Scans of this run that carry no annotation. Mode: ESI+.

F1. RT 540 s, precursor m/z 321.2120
Abundant (>30%): 107.087 119.087 121.101 121.108 123.118 135.116 147.117 149.133 149.141 159.120 201.165. Less abundant (10-30%): 131.087 145.101 285.222.

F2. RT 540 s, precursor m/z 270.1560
Abundant (>30%): 172.114 200.108 214.126. Less abundant (10-30%): 69.068 173.116 186.101 198.099 198.124 200.096 228.085 238.166 240.139 243.076 252.171.

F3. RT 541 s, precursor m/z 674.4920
Abundant (>30%): 117.091 175.132. Less abundant (10-30%): 115.085 134.033 233.175 233.187 234.179 291.219. Low abundance (<10%): 214.162 322.277 339.103 364.158 454.123 458.057.

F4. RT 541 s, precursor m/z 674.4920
Abundant (>30%): 117.089 117.096 175.130 175.142 233.173 291.214 349.260. Less abundant (10-30%): 59.054 159.124 175.124 401.022 531.006 559.188 597.324.

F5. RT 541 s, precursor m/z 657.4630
Abundant (>30%): 117.093 175.136. Less abundant (10-30%): 87.047 115.079 157.119 161.061 233.176 291.207 326.143 351.124 360.686 559.261 595.015 617.267.

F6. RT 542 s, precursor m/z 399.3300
Abundant (>30%): 296.295. Less abundant (10-30%): 283.267 297.298.

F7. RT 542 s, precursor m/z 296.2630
Abundant (>30%): 71.084 81.071 95.085 109.102 123.118 191.040 194.096 233.064 238.158 265.098. Less abundant (10-30%): 58.071 98.974 250.071 278.154.

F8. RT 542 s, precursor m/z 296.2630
Abundant (>30%): 68.063 71.090 95.089 95.095 109.101 123.117 203.181 208.133 239.241 249.193 252.145 265.177 268.095 280.140.

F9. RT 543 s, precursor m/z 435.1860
Abundant (>30%): 321.146. Less abundant (10-30%): 115.077 146.983 221.057. Low abundance (<10%): 146.994 203.051 228.122 252.177 280.167 322.141 322.156 362.139 367.151 367.168.

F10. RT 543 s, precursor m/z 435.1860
Abundant (>30%): 146.983 321.143. Less abundant (10-30%): 115.077 221.057. Low abundance (<10%): 116.107 147.995 177.062 203.044 223.133 321.165 322.147 322.160 381.185 390.253.

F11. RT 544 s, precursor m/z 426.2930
Abundant (>30%): 345.159. Less abundant (10-30%): 100.111 111.045 176.970 180.173 180.182 182.156 280.264 280.275 281.259 298.270 298.283 308.220 386.190.

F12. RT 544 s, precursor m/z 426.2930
Abundant (>30%): 176.977 345.161. Less abundant (10-30%): 111.048 176.965 180.174 210.150 210.160 280.263 298.266 298.287 367.154. Low abundance (<10%): 94.998 107.084 199.174.

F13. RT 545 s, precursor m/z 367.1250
Abundant (>30%): 198.966 327.252. Less abundant (10-30%): 137.103 144.990 239.109 254.234. Low abundance (<10%): 125.126 157.176 167.067 171.016 213.137 285.074 350.269 351.298.

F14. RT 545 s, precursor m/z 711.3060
Abundant (>30%): 367.153 711.317. Low abundance (<10%): 204.115 265.111 281.112 307.215 368.156 472.681 492.219 513.802 522.159 622.450 653.287 654.197.

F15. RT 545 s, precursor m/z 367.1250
Abundant (>30%): 112.993 150.067 157.142 198.962 198.971 239.139 245.092 255.227 278.189 308.206 326.141 326.182 327.246 327.258.

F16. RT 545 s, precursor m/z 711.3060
Abundant (>30%): 367.151 711.314. Less abundant (10-30%): 368.158. Low abundance (<10%): 131.096 369.151 375.180 378.184 391.214 492.794 506.252 530.624 591.022 653.153 686.378.

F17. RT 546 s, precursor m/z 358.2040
Abundant (>30%): 70.067 121.096 175.154 198.063 214.165 215.068 234.163 245.228 298.193 302.175 340.302. Less abundant (10-30%): 276.086 290.177 322.226.

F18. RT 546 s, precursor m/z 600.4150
Abundant (>30%): 101.060. Less abundant (10-30%): 533.733. Low abundance (<10%): 102.064 102.070 149.085 159.098 217.146 233.178 321.231 367.170 392.167 441.924 518.016 560.308.

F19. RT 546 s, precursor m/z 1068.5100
Abundant (>30%): 345.156 517.228 535.241 604.284 1068.502. Less abundant (10-30%): 155.070 413.170 413.186 431.191 499.214 585.258 603.261 604.306 947.398.

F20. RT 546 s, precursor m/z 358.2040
Abundant (>30%): 151.154 195.184 215.181 302.174 317.203 358.209. Less abundant (10-30%): 160.123 227.140 258.133 259.126 294.224 298.224 300.203 341.204.

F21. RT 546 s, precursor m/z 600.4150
Abundant (>30%): 101.057 101.062. Less abundant (10-30%): 117.092 159.100 175.139 217.146 407.309 435.100 518.185. Low abundance (<10%): 139.118 478.170 499.163 519.020 543.093.

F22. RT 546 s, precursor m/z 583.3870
Abundant (>30%): 101.062. Less abundant (10-30%): 101.056 254.164 315.162 339.134 503.397. Low abundance (<10%): 159.109 175.141 199.170 228.120 275.183 376.738 549.329 550.834.

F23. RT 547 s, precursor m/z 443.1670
Abundant (>30%): 324.326 325.326 361.137. Less abundant (10-30%): 240.238 395.288 402.148 402.207 403.159. Low abundance (<10%): 110.035 263.162 278.191 338.357 362.133 401.113.

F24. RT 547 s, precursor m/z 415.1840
Abundant (>30%): 130.071 133.111 134.066 151.030 169.101 181.107 196.904 209.121 324.104 338.175 344.328 357.143 374.152 375.143.

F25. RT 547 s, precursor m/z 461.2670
Abundant (>30%): 151.120 157.086 192.955 210.921 222.094 288.956 289.239 344.217 361.134 374.080 379.112 420.159 421.250 425.226.

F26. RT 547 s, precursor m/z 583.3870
Abundant (>30%): 101.059 101.066. Less abundant (10-30%): 204.082 209.118 542.989 565.193. Low abundance (<10%): 99.086 117.083 183.156 189.067 374.163 481.283 503.016 536.517.

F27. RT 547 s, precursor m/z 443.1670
Abundant (>30%): 192.948 293.194 324.330 361.138. Less abundant (10-30%): 117.091 159.065 204.117 231.108 357.180 361.122 362.136 402.239 409.163 425.268.

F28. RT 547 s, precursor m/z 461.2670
Abundant (>30%): 146.105 148.925 151.118 195.900 210.910 221.147 339.193 344.248 347.150 370.197 389.281 421.212 421.256 425.181.

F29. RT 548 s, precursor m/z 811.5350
Abundant (>30%): 172.140 276.965 344.108 440.923 451.085 582.294 583.991 584.762 682.144 683.221 689.001 730.019 802.820 806.104.

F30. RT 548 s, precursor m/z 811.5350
Abundant (>30%): 811.545. Less abundant (10-30%): 641.255 724.411. Low abundance (<10%): 324.897 359.219 395.196 535.202 634.604 677.422 689.959 723.244 749.158 795.552 806.035.

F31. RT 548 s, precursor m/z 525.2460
Abundant (>30%): 210.087. Less abundant (10-30%): 123.046 138.063 138.072 311.144. Low abundance (<10%): 139.075 238.122 308.346 309.129 311.162 312.164 325.164 444.153 507.320.

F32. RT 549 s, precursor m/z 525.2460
Abundant (>30%): 210.088. Less abundant (10-30%): 123.045 138.066 309.135. Low abundance (<10%): 110.032 151.109 211.085 211.096 237.111 238.118 311.143 311.157 339.190 425.211.

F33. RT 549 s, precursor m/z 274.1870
Abundant (>30%): 81.075 119.039 135.058 145.106 161.124 163.154 172.130 176.014 178.025 200.161 201.168 218.162 231.126 246.136.

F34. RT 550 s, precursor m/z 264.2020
Abundant (>30%): 95.085 100.078 109.103 139.996 149.030 152.112 155.095 157.104 208.091 209.137 220.178 223.123 248.115 250.074.

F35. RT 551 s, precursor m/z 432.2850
Abundant (>30%): 287.204 333.205. Less abundant (10-30%): 100.112 222.116 245.154 269.187 269.198 269.890 291.161 300.215 415.210. Low abundance (<10%): 139.075 238.117 357.194.

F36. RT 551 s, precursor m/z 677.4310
Abundant (>30%): 235.139 408.164 409.165 438.143 502.214 507.029 516.462 537.058 547.936 659.425. Less abundant (10-30%): 381.175 406.982 595.949 636.336.

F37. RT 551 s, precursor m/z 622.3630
Abundant (>30%): 69.031 151.077 172.057 192.889 265.115 295.251 312.118 312.871 335.208 378.203 389.156 510.325 529.282 565.236.

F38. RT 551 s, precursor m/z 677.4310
Abundant (>30%): 236.993 246.195 337.247 348.070 362.177 365.250 400.150 452.200 508.306 556.051 559.091 578.308 593.126 644.423.

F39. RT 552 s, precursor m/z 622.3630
Abundant (>30%): 165.096 278.100 302.156 316.003 355.140 406.224 439.983 470.835 518.763 519.209 562.315 564.386 581.203 588.271.

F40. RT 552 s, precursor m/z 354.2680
Abundant (>30%): 208.207 236.196 236.206. Less abundant (10-30%): 71.089 107.088 124.112 138.128 149.127 152.143 152.151 164.873 209.208 218.190 254.873.

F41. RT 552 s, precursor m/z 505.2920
Abundant (>30%): 179.932 209.123 229.061 242.931 253.163 261.908 301.189 383.117 409.258 415.269 447.003 449.392 459.386 473.786.

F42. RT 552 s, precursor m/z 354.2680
Abundant (>30%): 208.208 236.201. Less abundant (10-30%): 83.088 100.112 109.106 135.120 138.128 152.142 237.204. Low abundance (<10%): 100.121 149.133 166.159 166.171 226.225.

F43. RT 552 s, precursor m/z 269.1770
Abundant (>30%): 252.169 252.179. Less abundant (10-30%): 100.987 112.060 135.126 149.139 156.082 175.820 224.151 242.153. Low abundance (<10%): 85.064 95.086 98.986 213.110.

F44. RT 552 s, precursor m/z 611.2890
Abundant (>30%): 178.126 268.125 304.780 307.120 355.067 406.289 455.326. Less abundant (10-30%): 138.059 225.196 464.376 498.985 513.148 593.320.

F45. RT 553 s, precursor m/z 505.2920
Abundant (>30%): 127.073 165.025 215.033 276.997 283.179 323.176 339.107 400.985 418.174 423.992 424.159 434.148 462.320 465.252.

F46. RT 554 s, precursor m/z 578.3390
Abundant (>30%): 124.037 205.063 227.163 264.017 289.192 306.246 363.279 392.177 413.185 415.884 429.273 450.177 475.037 499.041.

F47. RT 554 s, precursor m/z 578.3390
Abundant (>30%): 301.088 578.345. Less abundant (10-30%): 339.118 381.143 510.199 543.090 547.243. Low abundance (<10%): 100.113 259.105 500.371 538.236 549.346 560.305 561.275.

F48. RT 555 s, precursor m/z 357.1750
Abundant (>30%): 77.042 149.099 228.102 236.142 254.210 279.160 280.202 286.194 287.109 294.220 313.204 313.215 339.139 339.217.

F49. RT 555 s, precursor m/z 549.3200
Abundant (>30%): 393.129 468.246 521.269 549.318. Less abundant (10-30%): 163.150 203.068 215.964 239.122 285.210 343.230 385.091 463.106 487.201 509.103.

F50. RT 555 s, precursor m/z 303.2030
Abundant (>30%): 93.071 95.089 105.069 107.086 109.107 135.117. Less abundant (10-30%): 109.100 111.089 119.089 121.107 133.101 189.164 233.164 243.206.

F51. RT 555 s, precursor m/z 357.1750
Abundant (>30%): 121.102 133.087 136.125 147.076 163.156 178.167 191.147 193.095 205.165 240.090 313.213 314.191 322.125 340.309.

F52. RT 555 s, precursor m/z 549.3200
Abundant (>30%): 157.984 187.090 193.119 213.110 217.085 227.150 265.123 337.138 343.212 362.290 368.155 397.165 450.215 471.301.

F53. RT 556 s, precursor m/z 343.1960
Abundant (>30%): 285.214 299.237. Less abundant (10-30%): 81.074 135.084 195.085 200.147 201.170 203.167 219.148 220.117 271.212 302.086 316.245 326.279.

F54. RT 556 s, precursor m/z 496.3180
Abundant (>30%): 104.106 104.113 184.071 184.080. Less abundant (10-30%): 185.072 357.150 414.147 478.332. Low abundance (<10%): 414.122 438.350 456.241 478.317 479.348 496.319.

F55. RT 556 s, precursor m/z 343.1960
Abundant (>30%): 81.071 100.072 149.098 191.147 217.199 299.206 299.230 300.233 303.201 326.286. Less abundant (10-30%): 185.030 303.182 325.207 326.239.

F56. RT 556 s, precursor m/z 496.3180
Abundant (>30%): 104.108 184.072. Less abundant (10-30%): 184.084. Low abundance (<10%): 124.995 185.075 221.909 259.128 313.275 357.150 414.132 422.203 455.269 478.322 478.338.

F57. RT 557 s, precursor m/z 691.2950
Abundant (>30%): 357.150. Less abundant (10-30%): 321.282 358.158 472.248 528.895. Low abundance (<10%): 107.091 220.939 358.168 370.122 372.953 415.217 497.228 546.083 550.202.

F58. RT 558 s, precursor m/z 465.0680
Abundant (>30%): 295.131 337.178 357.143. Less abundant (10-30%): 107.086 259.135 265.148 295.030 381.118 403.278 418.344 424.182 424.271. Low abundance (<10%): 343.154 409.225.

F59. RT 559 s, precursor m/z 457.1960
Abundant (>30%): 376.184. Less abundant (10-30%): 335.160. Low abundance (<10%): 80.949 123.037 147.052 228.068 228.086 319.256 335.148 357.138 357.164 362.841 394.189 420.293.

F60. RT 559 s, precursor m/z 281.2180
Abundant (>30%): 111.120 119.088 134.095 158.152 158.159 178.090 203.056 207.079 230.119 240.235 248.069 254.153 263.092. Less abundant (10-30%): 226.128.

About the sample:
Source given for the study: cover crops
Preparation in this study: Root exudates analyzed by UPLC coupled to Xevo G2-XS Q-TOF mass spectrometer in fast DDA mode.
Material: root exudate
Data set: CoverCrop RootExudates LCMS/MS DDA
